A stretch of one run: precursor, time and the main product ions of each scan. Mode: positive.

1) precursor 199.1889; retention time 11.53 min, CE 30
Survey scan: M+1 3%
high: 199.189. low: 74.096, 80.948, 82.945, 100.076.

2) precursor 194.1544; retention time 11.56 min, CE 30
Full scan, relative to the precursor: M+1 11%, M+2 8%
high: 194.154. low: 98.060, 104.071, 129.073, 135.044.

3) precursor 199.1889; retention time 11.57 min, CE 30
high: 199.189. low: 74.097, 80.948, 82.945, 100.076.

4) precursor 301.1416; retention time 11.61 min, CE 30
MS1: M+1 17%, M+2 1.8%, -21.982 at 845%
high: 301.142. low: 301.289.

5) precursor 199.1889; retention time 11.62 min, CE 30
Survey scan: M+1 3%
high: 199.189. low: 74.097, 80.948, 82.945, 100.076.

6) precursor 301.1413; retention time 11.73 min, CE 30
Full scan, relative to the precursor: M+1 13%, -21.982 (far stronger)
high: 301.143. low: 106.065.

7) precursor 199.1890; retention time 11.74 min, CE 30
high: 199.189. low: 74.096, 80.948.

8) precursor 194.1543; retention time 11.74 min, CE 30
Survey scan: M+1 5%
high: 194.154. low: 98.060, 104.071, 129.073, 135.044.

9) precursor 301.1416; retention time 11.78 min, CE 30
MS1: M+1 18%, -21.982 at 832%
high: 301.142. low: 218.020.

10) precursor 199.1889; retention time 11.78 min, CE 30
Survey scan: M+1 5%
high: 199.189. low: 74.097, 80.948, 82.945, 100.076.

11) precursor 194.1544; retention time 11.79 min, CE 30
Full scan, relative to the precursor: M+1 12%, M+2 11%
high: 194.154. low: 98.060, 104.071, 129.073, 135.044.

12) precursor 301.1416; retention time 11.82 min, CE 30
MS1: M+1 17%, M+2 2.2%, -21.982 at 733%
high: 301.142. low: 218.033.

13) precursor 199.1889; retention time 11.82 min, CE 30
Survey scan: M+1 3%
high: 199.189. low: 74.097, 80.948, 82.945, 100.076.

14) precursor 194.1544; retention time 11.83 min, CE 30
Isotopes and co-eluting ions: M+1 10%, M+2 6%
high: 194.154. low: 98.060, 104.071, 129.073, 135.044.

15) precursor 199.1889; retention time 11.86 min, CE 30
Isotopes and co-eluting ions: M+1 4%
high: 199.189. low: 74.097, 80.948, 82.945, 100.076.

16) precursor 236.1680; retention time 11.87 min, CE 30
high: 104.071, 219.048, 236.168. mid: 133.105, 135.084, 141.000, 171.121. low: 105.074, 107.053, 219.219.

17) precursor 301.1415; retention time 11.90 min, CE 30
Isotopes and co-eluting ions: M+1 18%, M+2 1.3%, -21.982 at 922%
high: 301.142. low: 218.027.

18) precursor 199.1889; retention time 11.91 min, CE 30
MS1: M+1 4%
high: 199.189. low: 74.096, 80.948, 82.945, 100.076.

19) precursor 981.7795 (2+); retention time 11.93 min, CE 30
high: 73.047, 91.058, 167.056, 225.043, 239.095, 285.010, 299.062, 355.070, 356.071, 359.029. mid: 223.063, 300.062, 360.029, 429.089.

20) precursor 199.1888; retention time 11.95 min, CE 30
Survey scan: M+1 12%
high: 199.189. low: 74.096, 80.948, 82.945, 100.076.

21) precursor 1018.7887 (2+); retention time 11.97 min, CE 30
high: 73.047, 91.058, 167.056, 225.043, 239.095, 285.010, 299.062, 355.070, 359.029. mid: 223.064, 240.096, 300.063, 356.070, 429.089.

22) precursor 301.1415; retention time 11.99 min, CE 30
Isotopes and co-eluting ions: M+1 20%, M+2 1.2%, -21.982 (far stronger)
high: 301.142. low: 106.065.

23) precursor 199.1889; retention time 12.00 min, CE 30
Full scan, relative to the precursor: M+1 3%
high: 199.189. low: 74.097, 80.948, 82.945, 100.076.

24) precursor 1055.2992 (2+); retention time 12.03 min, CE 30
high: 73.047, 91.057, 167.056, 225.043, 239.095, 285.010, 299.062, 355.070, 359.029. mid: 149.045, 223.064, 300.063, 356.071, 429.089.

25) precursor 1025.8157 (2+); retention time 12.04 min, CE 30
high: 91.058, 167.056, 225.043, 239.095, 299.062, 355.070. mid: 73.047, 221.085, 240.096, 285.010, 295.103, 300.063, 359.029, 429.089.

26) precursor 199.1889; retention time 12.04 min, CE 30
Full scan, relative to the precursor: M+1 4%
high: 199.189. low: 74.097, 80.948, 82.945, 100.076.

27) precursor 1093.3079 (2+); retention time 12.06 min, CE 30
high: 73.047, 91.058, 167.056, 225.043, 239.095, 285.010, 299.062, 355.070, 356.071, 359.029. mid: 223.064, 300.063, 360.029, 429.089.

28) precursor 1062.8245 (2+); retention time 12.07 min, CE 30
high: 91.058, 167.056, 225.043, 239.095, 299.062, 355.070. mid: 73.047, 221.085, 240.096, 295.103, 300.063, 359.029, 369.122, 429.090.

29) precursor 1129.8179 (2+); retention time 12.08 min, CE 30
high: 73.047, 91.058, 167.056, 225.043, 239.095, 285.010, 299.062, 355.070, 359.029. mid: 221.085, 223.064, 300.063, 356.071, 429.089.

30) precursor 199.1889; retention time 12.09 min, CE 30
high: 199.189. low: 74.097, 80.948, 100.076.

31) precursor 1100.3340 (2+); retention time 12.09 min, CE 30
high: 91.058, 167.056, 225.043, 239.095, 299.062, 355.070. mid: 73.047, 149.045, 221.085, 240.096, 295.104, 300.063, 359.029, 369.122.

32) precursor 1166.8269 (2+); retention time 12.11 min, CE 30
high: 73.047, 91.057, 167.055, 225.043, 239.095, 285.010, 299.062, 355.070, 359.029, 429.089. mid: 223.064, 240.096, 300.062, 356.071.

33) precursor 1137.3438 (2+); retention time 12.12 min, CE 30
high: 91.058, 167.056, 225.043, 239.095, 299.062, 355.070. mid: 73.047, 149.045, 221.085, 240.096, 295.104, 300.063, 356.071, 359.029.

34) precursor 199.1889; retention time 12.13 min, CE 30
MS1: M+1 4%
high: 199.189. low: 74.096, 80.948.

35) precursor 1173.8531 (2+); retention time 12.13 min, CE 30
high: 91.058, 167.056, 225.043, 239.095, 299.062, 355.070. mid: 73.047, 221.085, 240.096, 285.010, 295.103, 359.029, 369.122, 429.089.

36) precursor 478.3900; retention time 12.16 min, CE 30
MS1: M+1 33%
high: 88.112.

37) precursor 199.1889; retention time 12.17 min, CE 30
high: 199.189. low: 74.097, 80.948, 100.076.

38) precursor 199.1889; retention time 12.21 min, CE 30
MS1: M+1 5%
high: 199.189. low: 74.097, 80.948, 100.076.

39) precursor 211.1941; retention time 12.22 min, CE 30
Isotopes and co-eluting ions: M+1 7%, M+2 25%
high: 88.112.

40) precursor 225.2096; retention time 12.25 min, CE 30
high: 102.128. mid: 88.112. low: 219.212.

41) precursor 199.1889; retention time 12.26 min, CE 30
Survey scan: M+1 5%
high: 199.189. low: 74.097, 80.948, 100.076.

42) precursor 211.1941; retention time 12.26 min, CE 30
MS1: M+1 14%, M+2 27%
high: 88.112.

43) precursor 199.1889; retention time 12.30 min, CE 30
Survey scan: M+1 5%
high: 199.189. low: 74.097, 80.948, 82.945, 100.076.

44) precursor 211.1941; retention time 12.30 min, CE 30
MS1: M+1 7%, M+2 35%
high: 88.112.

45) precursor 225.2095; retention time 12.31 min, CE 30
high: 102.128. mid: 88.112.

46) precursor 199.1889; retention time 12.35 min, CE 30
high: 199.189. low: 74.097, 80.948, 82.945, 100.076.

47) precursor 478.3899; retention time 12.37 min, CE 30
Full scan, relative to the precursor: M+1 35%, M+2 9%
high: 88.112.

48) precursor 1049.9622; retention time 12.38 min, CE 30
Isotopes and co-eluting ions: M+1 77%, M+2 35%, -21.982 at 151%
high: 1049.961. mid: 637.627, 681.616. low: 116.657, 116.668, 262.475.

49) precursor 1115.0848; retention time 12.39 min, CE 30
high: 88.112. low: 218.122.

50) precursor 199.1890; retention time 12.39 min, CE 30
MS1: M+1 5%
high: 199.189. low: 74.096, 80.948, 82.945, 100.076.

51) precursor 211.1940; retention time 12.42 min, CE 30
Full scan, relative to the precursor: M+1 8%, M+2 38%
high: 88.112.

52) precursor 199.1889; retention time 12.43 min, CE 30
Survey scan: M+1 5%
high: 199.189. low: 74.096, 80.948, 82.945, 83.085.

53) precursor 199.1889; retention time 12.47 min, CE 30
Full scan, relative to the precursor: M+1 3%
high: 199.189. low: 74.097, 80.948, 82.945.

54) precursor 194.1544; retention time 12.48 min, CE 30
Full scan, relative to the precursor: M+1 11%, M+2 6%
high: 194.154. low: 98.060.

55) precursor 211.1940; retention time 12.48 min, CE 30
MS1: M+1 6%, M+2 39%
high: 88.112.

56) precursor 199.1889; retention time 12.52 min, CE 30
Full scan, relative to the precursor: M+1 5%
high: 199.189. low: 74.097, 80.948, 82.945.

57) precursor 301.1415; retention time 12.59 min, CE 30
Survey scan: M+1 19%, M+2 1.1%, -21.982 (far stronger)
high: 301.142. low: 213.216.

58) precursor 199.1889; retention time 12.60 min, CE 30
high: 199.189. mid: 80.948. low: 74.097, 82.945.

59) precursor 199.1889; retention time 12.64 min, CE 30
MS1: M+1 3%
high: 199.189. low: 74.097, 80.948, 82.945, 83.085.

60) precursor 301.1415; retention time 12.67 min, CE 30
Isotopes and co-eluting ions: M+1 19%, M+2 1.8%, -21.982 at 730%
high: 301.142. low: 213.223.

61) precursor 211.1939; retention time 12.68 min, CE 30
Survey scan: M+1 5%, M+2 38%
high: 88.112. low: 82.945.

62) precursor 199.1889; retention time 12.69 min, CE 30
high: 199.189. low: 74.097, 80.948, 82.945.

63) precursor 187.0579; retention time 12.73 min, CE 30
high: 187.060. low: 93.057, 106.065, 107.069, 169.050.

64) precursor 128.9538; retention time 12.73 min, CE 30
high: 128.954. low: 111.092, 112.100, 112.112.

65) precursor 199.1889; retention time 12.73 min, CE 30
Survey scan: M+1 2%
high: 199.189. low: 74.097, 130.969.

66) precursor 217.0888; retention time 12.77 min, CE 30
high: 80.948, 90.977. mid: 96.053, 142.996, 144.000, 160.022, 161.026. low: 95.049, 106.048, 217.089.

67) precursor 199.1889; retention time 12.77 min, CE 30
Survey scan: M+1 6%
high: 199.189. low: 74.097.

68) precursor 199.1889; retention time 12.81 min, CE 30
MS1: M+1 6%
high: 199.189. low: 74.097, 80.948, 100.076.

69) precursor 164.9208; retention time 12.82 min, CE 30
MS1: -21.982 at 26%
high: 164.919. mid: 148.088. low: 83.060, 107.060, 124.086.

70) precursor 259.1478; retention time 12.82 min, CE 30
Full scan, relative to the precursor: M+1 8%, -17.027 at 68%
high: 80.948, 219.262, 259.151.

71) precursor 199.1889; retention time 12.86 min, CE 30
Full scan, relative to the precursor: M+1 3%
high: 199.189. low: 74.096.

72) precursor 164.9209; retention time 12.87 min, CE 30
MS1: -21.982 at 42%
high: 164.919. mid: 107.061, 148.087. low: 124.087.

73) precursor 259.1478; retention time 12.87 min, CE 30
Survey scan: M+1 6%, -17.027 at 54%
high: 80.948, 219.270, 259.149. mid: 106.066.

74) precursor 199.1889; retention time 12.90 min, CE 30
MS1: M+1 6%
high: 199.189. low: 74.097.

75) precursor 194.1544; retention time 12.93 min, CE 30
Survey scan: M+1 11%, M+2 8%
high: 194.154. low: 98.060, 104.071, 135.044.

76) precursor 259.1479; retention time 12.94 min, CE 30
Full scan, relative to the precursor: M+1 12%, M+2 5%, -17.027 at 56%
high: 80.948, 219.278. mid: 235.915, 242.907.

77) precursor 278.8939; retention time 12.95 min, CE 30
high: 149.024. mid: 80.948. low: 205.086.

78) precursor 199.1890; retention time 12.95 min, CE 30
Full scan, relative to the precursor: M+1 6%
high: 199.189. low: 74.097, 100.076.

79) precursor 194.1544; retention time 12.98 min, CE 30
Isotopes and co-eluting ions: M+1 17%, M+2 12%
high: 194.154. low: 98.060, 104.071, 135.044.

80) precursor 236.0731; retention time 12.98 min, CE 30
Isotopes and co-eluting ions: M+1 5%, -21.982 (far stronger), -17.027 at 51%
high: 104.071, 219.048. mid: 133.104, 135.083, 141.001, 171.120, 236.073. low: 80.021, 90.977, 122.105, 150.848.

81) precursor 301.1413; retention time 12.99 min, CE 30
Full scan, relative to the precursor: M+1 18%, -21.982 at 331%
high: 301.144. mid: 164.921. low: 82.945, 153.951.

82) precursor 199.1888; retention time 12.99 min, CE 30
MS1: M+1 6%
high: 199.189. low: 74.097.

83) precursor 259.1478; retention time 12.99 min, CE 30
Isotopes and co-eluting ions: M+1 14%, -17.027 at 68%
high: 80.948, 216.555. mid: 94.265, 106.160, 192.756, 200.439, 235.915.

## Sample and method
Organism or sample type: Arabidopsis thaliana
MS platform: Thermo Q Exactive HF hybrid Orbitrap
This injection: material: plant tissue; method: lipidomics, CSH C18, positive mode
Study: Arabidopsis Nit1 knockout metabolomics
Repository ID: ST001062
